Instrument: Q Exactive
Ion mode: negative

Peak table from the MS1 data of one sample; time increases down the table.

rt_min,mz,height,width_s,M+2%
8.63,381.032,1.4e5,6,-
8.63,336.058,1.2e5,4,-
8.63,312.010,1.2e5,4,-
8.63,359.024,1.1e5,15,-
8.63,331.030,1.1e5,4,-
8.63,441.089,1.0e5,4,-
8.63,329.015,9.6e4,4,-
8.63,467.085,9.4e4,4,-
8.65,248.974,3.7e5,18,-
8.65,319.032,3.0e5,15,-
8.65,390.037,2.8e5,18,-
8.65,132.868,2.3e5,12,-
8.65,339.047,2.2e5,3,-
8.65,246.026,2.2e5,13,-
8.65,297.047,1.4e5,10,-
8.65,290.089,1.1e5,3,-
8.65,364.107,1.0e5,13,-
8.65,344.044,9.0e4,4,-
8.65,293.176,8.8e4,27,-
8.65,317.068,8.6e4,18,-
8.65,278.923,8.5e4,4,-
8.67,279.079,4.5e4,10,-
8.67,145.002,3.1e5,7,-
8.67,144.003,1.9e5,6,-
8.67,227.016,1.2e5,4,-
8.67,278.935,1.1e5,4,-
8.67,393.080,8.9e4,12,-
8.67,379.070,8.4e4,6,-
8.67,324.066,8.3e4,6,-
8.67,515.090,6.6e4,4,-
8.70,271.067,4.3e5,7,-
8.70,154.062,4.1e5,18,-
8.70,350.054,3.3e5,27,-
8.70,391.002,2.8e5,8,-
8.70,101.005,2.6e5,7,-
8.70,294.070,2.5e5,9,-
8.70,192.989,2.3e5,10,-
8.70,279.074,2.1e5,12,-
8.70,293.050,1.8e5,12,-
8.70,141.031,1.8e5,10,-
8.70,431.051,1.1e5,9,-
8.70,361.040,8.4e4,4,-
8.70,349.040,7.9e4,9,-
8.70,277.937,7.5e4,3,-
8.70,411.090,7.4e4,7,-
8.70,323.009,7.3e4,10,-
8.70,284.059,5.4e4,4,-
8.70,297.874,5.2e4,3,-
8.72,392.134,3.0e5,9,-
8.72,278.179,7.2e4,7,-
8.72,242.080,6.0e5,11,-
8.72,308.099,3.7e5,14,-
8.72,279.176,3.1e5,9,-
8.72,369.014,2.1e5,10,-
8.72,341.019,1.5e5,9,-
8.72,282.061,1.5e5,6,-
8.72,231.051,1.4e5,9,-
8.72,408.096,1.4e5,9,-
8.72,249.043,1.2e5,11,-
8.72,100.008,1.0e5,7,-
8.72,332.044,8.3e4,13,-
8.72,320.033,6.7e4,6,-
8.72,281.176,6.5e4,3,-
8.72,449.127,6.1e4,4,-
8.72,401.110,6.0e4,9,-
8.72,284.268,5.4e4,4,-
8.74,263.058,1.2e5,5,-
8.75,323.063,4.5e5,27,-
8.75,318.065,2.7e5,12,-
8.75,345.076,2.4e5,10,-
8.75,100.004,2.2e5,27,-
8.75,278.929,2.1e5,9,-
8.75,160.025,1.7e5,21,-
8.75,235.027,1.3e5,15,-
8.75,138.020,1.2e5,22,-
8.75,135.945,1.2e5,22,-
8.75,172.949,8.5e4,7,-
8.75,277.934,7.1e4,4,-
8.75,287.039,6.9e4,17,-
8.75,386.123,6.5e4,7,-
8.75,394.081,6.3e4,4,-
8.75,351.004,6.1e4,9,-
8.75,372.051,5.8e4,3,-
8.75,237.062,5.5e4,4,-
8.75,500.127,4.7e4,15,-
8.75,304.048,4.6e4,3,-
8.77,402.118,1.9e5,15,-
8.77,316.037,1.5e5,25,-
8.77,357.031,6.7e4,10,-
8.77,344.079,5.0e4,12,-
8.77,72.993,3.7e5,19,-
8.77,179.020,2.9e5,24,-
8.77,256.096,2.0e5,12,-
8.77,325.042,2.0e5,3,-
8.77,197.023,1.6e5,15,-
8.77,279.173,1.3e5,4,-
8.77,143.035,1.1e5,9,-
8.77,361.071,1.1e5,6,-
8.77,209.990,8.8e4,6,-
8.77,440.073,8.5e4,24,-
